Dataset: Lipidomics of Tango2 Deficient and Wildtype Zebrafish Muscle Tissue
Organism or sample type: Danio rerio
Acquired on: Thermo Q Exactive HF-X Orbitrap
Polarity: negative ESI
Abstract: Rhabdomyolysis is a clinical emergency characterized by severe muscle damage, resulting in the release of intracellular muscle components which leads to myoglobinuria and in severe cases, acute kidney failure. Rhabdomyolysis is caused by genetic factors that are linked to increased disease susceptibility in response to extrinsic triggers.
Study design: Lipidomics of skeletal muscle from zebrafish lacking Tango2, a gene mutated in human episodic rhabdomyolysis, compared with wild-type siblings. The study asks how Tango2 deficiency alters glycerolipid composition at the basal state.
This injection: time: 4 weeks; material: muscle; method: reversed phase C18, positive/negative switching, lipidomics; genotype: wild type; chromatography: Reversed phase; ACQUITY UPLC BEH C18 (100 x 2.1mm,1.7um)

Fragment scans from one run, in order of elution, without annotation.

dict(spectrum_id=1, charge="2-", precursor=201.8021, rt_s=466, mz=[164.8357,201.8019,166.8327,159.8932,219.8460,141.8673], ab=[100.0,83.6,31.0,12.7,4.6,3.8])

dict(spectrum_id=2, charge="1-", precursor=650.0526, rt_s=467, mz=[650.0508,215.1613,213.0152,435.0243,215.1865,436.0264,301.7065,596.2633,178.8180,87.0080,633.5123], ab=[100.0,42.7,16.7,11.9,10.4,8.7,7.3,4.4,4.4,3.8,3.6])

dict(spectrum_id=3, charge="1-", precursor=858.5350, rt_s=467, mz=[219.0033,263.2019,259.2704,63.9608,287.8790,86.9904], ab=[100.0,27.4,22.5,22.0,20.5,20.4])

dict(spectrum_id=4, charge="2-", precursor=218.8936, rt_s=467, mz=[160.8421,174.9895,178.9930,198.9998,198.9819,170.9873,190.9926,201.8355,154.9924,129.8668,175.0372,132.9902,158.8926,60.5804,159.8949,157.8854,179.0096,142.9936], ab=[100.0,88.2,57.4,54.4,42.8,33.4,30.8,25.9,25.9,23.7,22.9,20.9,16.3,16.0,15.5,13.5,12.2,11.4])

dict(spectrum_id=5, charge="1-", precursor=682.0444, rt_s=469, mz=[453.0331,682.0432,213.0143,143.0106,650.0530,60.9318,403.0388,60.9286,452.9590,269.8550,257.0241,92.9950,356.7557,188.7912,117.9733], ab=[100.0,45.4,38.7,13.3,11.9,7.7,5.8,5.8,4.8,4.7,4.6,4.6,4.5,4.1,3.8])

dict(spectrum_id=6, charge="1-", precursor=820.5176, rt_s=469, mz=[277.2172,60.9290,701.7748,60.9321,275.2006,594.3972,90.9488,122.9014,154.0127,63.0077], ab=[100.0,93.9,82.1,69.3,57.3,49.8,43.7,41.8,41.0,40.6])

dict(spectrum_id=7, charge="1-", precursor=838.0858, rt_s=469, mz=[301.2183,277.2184,60.9271,838.0833,78.9582,302.2191,179.2115,172.8818], ab=[100.0,75.6,69.2,54.9,30.6,28.1,25.9,21.2])

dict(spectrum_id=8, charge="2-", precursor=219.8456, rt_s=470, mz=[219.8454,160.8416,129.8665,202.8873,201.8347,184.8761,159.8929,201.8791,60.9313,143.8980,158.8854,187.8884,161.8564], ab=[100.0,12.5,2.2,1.9,1.4,1.3,1.3,1.1,0.8,0.7,0.7,0.6,0.5])

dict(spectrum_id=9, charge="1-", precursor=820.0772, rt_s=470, mz=[820.0756,60.9311,701.9737,282.9598,548.5690,158.1315,378.9945], ab=[100.0,29.1,19.1,13.1,12.8,12.8,11.7])

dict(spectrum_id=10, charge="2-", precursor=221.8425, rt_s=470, mz=[221.8425,162.8385,203.8307,176.8368,204.8833,60.9311,184.8763,219.8463,186.8723,154.9927,161.8936,121.0287,177.0355,160.8854,168.8643,202.8860,203.8765,118.8992], ab=[100.0,16.6,2.4,1.9,1.8,1.3,1.2,1.1,1.0,0.9,0.9,0.8,0.7,0.7,0.7,0.6,0.6,0.5])

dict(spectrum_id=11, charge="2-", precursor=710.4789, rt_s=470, mz=[227.2020,275.2012,60.9278,221.1557,419.3007,135.5199,281.2466,701.3083,625.5183,99.2962,500.2872,167.5130,70.3272,85.8311,91.0294,137.7041,385.3558,50.3680], ab=[100.0,63.8,18.3,16.1,15.1,14.1,13.7,12.5,12.1,11.5,11.3,11.2,11.2,10.7,10.5,10.5,10.4,10.0])

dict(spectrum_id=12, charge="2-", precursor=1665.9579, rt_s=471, mz=[215.9345,1281.9763,771.6401,390.2794,1368.0127,146.4457,565.1158], ab=[100.0,12.1,10.1,9.9,9.8,9.8,9.2])

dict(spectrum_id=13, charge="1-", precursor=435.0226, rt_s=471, mz=[435.0233,415.0202,347.0111,327.0060,394.9995,354.9811,374.9951,367.0192,60.9290,60.9319,179.1039,359.8148], ab=[100.0,3.0,2.9,2.5,1.4,1.3,1.0,0.9,0.7,0.7,0.7,0.6])

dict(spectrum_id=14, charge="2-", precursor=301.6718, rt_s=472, mz=[217.3531,263.8894,265.8881,240.9899,280.9833,223.8389,112.9843,62.0717,73.1371,252.9886,188.3690,257.2245,60.6417,79.0122,130.7584,170.3091,55.7351,263.3747], ab=[100.0,54.6,31.7,24.4,24.0,22.0,19.9,17.7,17.1,16.6,14.9,13.8,13.5,12.9,12.9,12.6,11.9,11.7])

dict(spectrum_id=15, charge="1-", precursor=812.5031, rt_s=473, mz=[277.2176,60.9298,702.7136,702.5991,388.1389,70.9614,748.3654,88.8688,103.0075,285.0142], ab=[100.0,16.2,7.1,6.9,6.4,6.2,5.9,5.8,5.5,5.3])

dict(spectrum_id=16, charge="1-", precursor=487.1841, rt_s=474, mz=[259.1068,73.0397,487.1828,60.9374,426.9845,85.0398,446.9952,467.0000,303.3655], ab=[100.0,75.5,65.0,17.9,8.8,7.6,7.2,6.8,6.7])

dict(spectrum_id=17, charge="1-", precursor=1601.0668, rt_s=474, mz=[277.2173,278.2189,762.5165,702.0561,277.1881,745.6627,125.3952,185.0094,193.8715], ab=[100.0,19.5,10.2,9.4,7.9,7.5,7.1,6.9,6.4])

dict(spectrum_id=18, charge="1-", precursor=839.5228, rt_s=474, mz=[61.9873,60.9280,277.2166,701.9709,277.7785,75.9203,78.9587,60.0414,250.7286,116.0836], ab=[100.0,11.6,6.8,6.2,5.3,4.3,4.0,3.9,3.9,3.8])

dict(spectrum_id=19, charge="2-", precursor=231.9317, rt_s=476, mz=[175.9414,99.9248,187.9415,115.9198,116.9277,143.9515,186.9335,100.9326,129.9354,142.9435,144.9227,84.9379,127.8698,157.9305,113.9406,147.9465,218.9237,218.6692], ab=[100.0,85.7,60.3,52.3,48.7,47.9,45.0,33.4,28.3,26.8,21.1,18.1,16.4,11.8,10.4,10.1,8.6,7.6])

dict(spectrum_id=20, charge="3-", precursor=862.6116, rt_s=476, mz=[702.3956,301.6534,1219.5587,583.7770], ab=[100.0,72.9,45.8,45.6])

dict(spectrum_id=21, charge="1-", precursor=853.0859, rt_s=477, mz=[853.0873,712.3489,60.9387,712.4919,213.0150,152.9954,78.9585,510.5920,139.8628,633.4751,64.9997,469.1921,627.7125,831.6134,416.1496,638.7659], ab=[100.0,40.6,33.8,30.5,23.6,22.0,18.6,17.8,17.1,16.6,15.2,14.9,14.5,13.8,13.8,13.3])

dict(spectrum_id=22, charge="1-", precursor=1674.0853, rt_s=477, mz=[215.0706,277.2183,301.2152,283.2427,762.5128,1588.0797,239.7150,941.4727,207.4445], ab=[100.0,48.2,19.7,10.2,7.9,7.4,7.2,7.0,5.7])

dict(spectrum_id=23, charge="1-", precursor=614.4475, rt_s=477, mz=[362.2379,614.4463,60.9334], ab=[100.0,11.8,4.2])

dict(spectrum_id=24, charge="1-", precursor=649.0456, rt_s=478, mz=[649.0463,435.0239,215.1628,629.0381,60.8855,387.0274,367.0188,213.0152,347.0137,521.0150,204.2260,240.0226,580.0470,105.9481,149.8588,96.9872,169.8989,160.1202], ab=[100.0,20.4,19.2,4.1,3.9,2.8,2.3,2.0,1.8,1.6,1.6,1.5,1.5,1.4,1.4,1.4,1.3,1.3])

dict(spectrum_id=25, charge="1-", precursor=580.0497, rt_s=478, mz=[580.0502,367.0349,560.0473,559.0417,491.0494,419.3857,251.0753,178.0454,284.1496,92.8719,208.9798,388.4121], ab=[100.0,8.3,1.9,1.6,1.6,0.9,0.9,0.8,0.8,0.8,0.8,0.8])

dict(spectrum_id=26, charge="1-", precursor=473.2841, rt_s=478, mz=[473.2834,218.9891,205.1599,432.9913,177.7887,56.9766,72.8971], ab=[100.0,5.9,3.0,2.5,2.5,2.2,2.1])

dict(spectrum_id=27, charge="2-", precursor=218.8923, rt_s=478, mz=[174.9898,198.9997,178.9931,170.9877,198.9818,160.8420,190.9931,132.9900,199.0185,175.0367,158.8936,60.5792,201.8353,154.9917,179.0097,87.3549,189.2845,162.8060], ab=[100.0,77.7,50.5,44.9,41.7,41.4,31.1,16.8,16.2,14.6,14.3,12.9,12.8,12.2,11.5,10.6,10.4,10.4])

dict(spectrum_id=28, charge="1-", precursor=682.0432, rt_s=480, mz=[453.0344,682.0441,213.0144,143.0106,650.0532,60.9289,239.0110,257.0218,113.0234,141.1650], ab=[100.0,51.7,37.2,23.5,12.4,11.5,5.1,4.7,4.0,4.0])

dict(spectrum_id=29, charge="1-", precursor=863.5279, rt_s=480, mz=[213.0147,702.5475,60.9299,60.9328,565.7110,438.3094,174.1981], ab=[100.0,56.8,56.5,46.9,38.6,36.2,34.0])

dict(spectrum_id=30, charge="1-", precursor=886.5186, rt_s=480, mz=[301.2162,702.5622,256.9588,189.1787,791.3489,220.9041,761.3475,756.3406,396.0000,72.0352], ab=[100.0,76.0,42.9,42.6,42.6,38.2,37.4,37.3,35.4,34.2])

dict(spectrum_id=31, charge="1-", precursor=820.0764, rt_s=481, mz=[820.0726,218.9848,277.2195,398.1492,138.1593,330.9782,318.1905], ab=[100.0,63.3,22.8,18.0,17.1,17.0,14.9])

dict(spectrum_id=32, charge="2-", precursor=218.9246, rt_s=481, mz=[174.9896,198.9817,198.9990,178.9929,160.8417,170.9871,190.9927,132.9900,60.9291,175.0372,60.9325,157.8843,159.8926,171.0040,158.8937,179.0093,94.6481,101.6218], ab=[100.0,64.5,59.0,56.3,39.6,33.3,31.0,24.2,21.3,20.5,19.5,14.9,14.0,13.6,12.2,11.5,11.1,10.0])

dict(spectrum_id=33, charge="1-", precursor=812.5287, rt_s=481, mz=[277.2179,301.2182,303.2330,168.0425,78.9580,257.2282,329.2481,224.0695,709.8813,710.0009,59.0126,60.9352,275.2028,60.9382,462.7436,677.3279,603.7147,131.9677], ab=[100.0,47.9,41.3,15.4,15.0,11.2,7.4,7.2,6.9,6.8,6.5,6.1,6.0,5.5,4.4,4.2,4.1,3.8])

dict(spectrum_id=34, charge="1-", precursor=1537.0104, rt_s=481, mz=[277.2177,301.2143,710.1409,140.0110,278.2164,1097.8790,606.2278,114.2675,191.3914,200.4340,150.4752,158.1841], ab=[100.0,76.0,39.3,22.5,20.6,20.6,20.5,19.4,18.9,18.2,16.4,15.9])

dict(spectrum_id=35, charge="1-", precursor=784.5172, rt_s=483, mz=[277.2175,239.2015,60.9279,702.6135,253.2183,263.2033,642.9614], ab=[100.0,67.8,41.4,34.8,22.6,21.5,17.8])

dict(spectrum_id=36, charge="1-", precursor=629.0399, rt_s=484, mz=[629.0395,215.0306,60.9318,213.7997,159.9773], ab=[100.0,26.4,4.5,1.7,1.6])

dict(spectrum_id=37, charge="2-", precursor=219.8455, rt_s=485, mz=[219.8455,160.8417,201.8356,129.8667,202.8872,159.8936,184.8760,201.8793,60.9317,158.8852,143.8976,161.8551], ab=[100.0,11.1,2.7,1.7,1.5,1.5,1.4,1.2,1.0,0.7,0.6,0.5])

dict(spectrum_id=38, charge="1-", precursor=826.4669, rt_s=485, mz=[301.2194,277.2177,365.2718,701.6542,281.2482,60.9265,60.9297,310.8197,257.2280,128.8326,150.9199,298.9279], ab=[100.0,87.5,68.8,67.2,55.2,53.5,33.3,27.1,26.1,25.7,25.4,23.2])

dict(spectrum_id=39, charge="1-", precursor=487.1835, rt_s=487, mz=[259.1069,73.0397,487.1833,85.0398,180.1111,386.9937], ab=[100.0,59.0,58.3,7.6,5.1,5.1])

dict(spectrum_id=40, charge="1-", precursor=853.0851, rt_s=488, mz=[215.2224,853.0850,215.1958,78.9579,239.0488,225.0403,229.2644,61.0278], ab=[100.0,76.5,49.5,16.3,11.3,11.3,10.2,9.2])

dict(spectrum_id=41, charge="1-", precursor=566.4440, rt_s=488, mz=[99.0078,55.0178,254.2303,508.4868,156.1992], ab=[100.0,4.7,3.5,3.2,3.1])

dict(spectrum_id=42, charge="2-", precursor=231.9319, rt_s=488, mz=[175.9414,99.9249,187.9417,115.9197,186.9338,116.9277,143.9517,142.9438,100.9327,129.9360,84.9377,144.9228,127.8695,157.9311,113.9407,218.6598,147.9466,218.9243], ab=[100.0,96.4,67.6,66.6,49.8,49.6,43.1,36.6,34.7,34.3,29.0,28.7,15.5,14.2,12.9,11.8,11.7,11.3])

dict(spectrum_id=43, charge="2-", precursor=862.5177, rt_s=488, mz=[301.7055,435.0164,702.4142,209.9815,179.3253,283.4666,373.3157,280.1179], ab=[100.0,32.9,32.3,27.6,27.4,27.3,27.3,26.9])

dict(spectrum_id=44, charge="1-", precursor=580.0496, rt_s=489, mz=[580.0502,367.0355,559.0376,560.0444,60.9324,301.7097,491.0479,471.0261,156.1722,521.6171,397.9307,279.9071,87.9224], ab=[100.0,8.4,2.2,2.1,1.6,1.5,1.5,1.0,0.9,0.9,0.9,0.8,0.7])

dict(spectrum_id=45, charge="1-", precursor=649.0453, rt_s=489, mz=[649.0463,435.0232,60.9303,301.7098,629.0417,213.0145,387.0248,580.0499,347.0112,367.0248,60.9336,201.1199,483.4927,441.1594,63.9380,188.0079], ab=[100.0,21.0,3.7,3.2,3.1,3.1,3.0,2.9,2.4,1.9,1.8,1.7,1.6,1.6,1.5,1.5])

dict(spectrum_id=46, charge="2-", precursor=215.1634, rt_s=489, mz=[125.8726,194.9870,182.8595,166.9925,157.8622,219.0889,195.0066,128.9948,215.1650,159.0422,197.1182,153.1284,171.1012,116.9950,167.0072,60.5772,96.9590,55.3198], ab=[100.0,64.2,50.9,35.8,31.2,26.2,20.8,17.5,14.3,14.1,12.7,12.7,10.8,10.1,7.9,7.0,6.8,6.7])

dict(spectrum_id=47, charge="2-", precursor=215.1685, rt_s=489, mz=[125.8725,182.8588,194.9878,166.9925,157.8628,219.0918,128.9955,215.1660,195.0065,153.1285,186.9996,167.0090,116.9952,60.5781,159.0419,170.8696,197.1172,104.4230], ab=[100.0,55.3,54.5,36.5,27.4,22.7,19.6,10.8,10.7,9.4,8.8,8.7,8.5,7.4,7.2,6.0,5.9,5.1])

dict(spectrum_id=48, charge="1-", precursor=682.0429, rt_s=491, mz=[453.0346,682.0428,213.0149,143.0108,60.9384,650.0541,239.0118,60.9414,367.1426,160.8419,92.9952], ab=[100.0,50.6,39.3,18.4,9.8,9.6,6.1,5.5,4.9,4.5,4.1])

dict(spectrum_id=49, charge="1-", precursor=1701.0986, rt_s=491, mz=[277.2182,327.2318,812.5292,702.1230,328.2321,283.2431,813.5258,812.6859,543.4879,1402.9460,207.0176,147.0692,278.2217,291.6265,302.0978,696.1749,122.1049,1111.4800], ab=[100.0,48.2,25.4,23.1,16.4,15.7,15.7,15.6,13.6,12.9,12.7,12.2,12.1,11.7,11.3,11.3,10.6,10.5])

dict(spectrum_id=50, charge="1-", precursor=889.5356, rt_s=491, mz=[61.9873,702.0181,133.9483,125.9852], ab=[100.0,9.4,4.8,4.4])

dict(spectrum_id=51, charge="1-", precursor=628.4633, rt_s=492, mz=[362.2379,628.4626], ab=[100.0,12.9])

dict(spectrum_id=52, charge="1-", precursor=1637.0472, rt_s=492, mz=[301.2183,327.2296,283.2416,702.3850,140.0114,196.0394,150.9296,378.2105,302.2189,257.2284,374.1450,306.8149,218.7864], ab=[100.0,70.7,59.0,48.2,30.1,26.0,22.4,21.4,21.0,20.5,19.7,19.4,19.3])

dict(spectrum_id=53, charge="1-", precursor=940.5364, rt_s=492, mz=[112.9847,702.2428,777.0220,122.9743], ab=[100.0,30.3,18.8,15.6])

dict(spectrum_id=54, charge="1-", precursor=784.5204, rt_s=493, mz=[301.2177,303.2339,277.2168,241.2175,275.2019,239.2031,78.9582,257.2289,701.7367,140.0110,60.9305,329.2503,60.9335,59.0129,263.2018,347.2585,196.0709,154.8289], ab=[100.0,79.6,63.0,60.1,54.6,43.9,30.4,27.1,24.5,20.5,18.2,16.4,16.4,15.1,14.2,13.5,11.2,10.7])

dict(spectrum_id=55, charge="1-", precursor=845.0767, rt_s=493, mz=[60.9313,845.0701,306.8612,334.3514,451.8088,508.5966,82.0383,217.1008,141.9506,250.0553], ab=[100.0,68.9,34.9,34.6,33.6,33.5,32.4,30.3,30.0,29.5])

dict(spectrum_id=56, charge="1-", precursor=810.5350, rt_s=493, mz=[265.2175,277.2187,302.2212,78.9580,301.2180,328.2361,327.2330,140.0111,283.2433,284.2475,60.9269,59.0130,701.7010,303.2247,263.2020,60.9303,279.2334,196.0374], ab=[100.0,97.3,65.3,58.1,47.1,46.6,39.8,37.9,32.0,30.2,29.9,29.7,27.8,26.9,25.5,25.3,18.2,17.9])

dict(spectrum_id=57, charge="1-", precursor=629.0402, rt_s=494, mz=[362.2380,629.0395,363.2406,79.9565,60.9332], ab=[100.0,32.9,19.1,3.4,3.3])

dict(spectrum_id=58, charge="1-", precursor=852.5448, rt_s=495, mz=[277.2180,307.2295,710.9403,60.9395,213.0139,60.9361,301.7121,78.9580,152.9947,303.2321,168.0434,577.4618], ab=[100.0,39.6,17.3,12.9,11.8,11.0,11.0,9.4,7.2,6.5,5.8,5.7])

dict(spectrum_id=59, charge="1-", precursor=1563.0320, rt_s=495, mz=[277.2177,278.2227,734.4879,122.7855,758.2213,1248.5649,835.5758,818.6411,187.8443,1225.7632,232.7810,337.8008,192.9846,389.0378], ab=[100.0,24.1,6.2,6.2,6.2,6.0,6.0,5.8,5.5,5.3,5.2,5.0,5.0,4.8])

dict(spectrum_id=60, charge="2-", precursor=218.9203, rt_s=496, mz=[174.9897,198.9996,215.8534,215.8267,178.9924,190.9926,198.9819,170.9875,160.8419,175.0368,60.7612,132.9905,199.0169,60.7640,179.0098,154.9923,135.0246,171.0037], ab=[100.0,84.9,76.8,69.8,62.7,58.9,56.1,54.5,35.5,25.0,22.6,21.6,19.2,18.2,17.5,17.5,17.2,15.4])
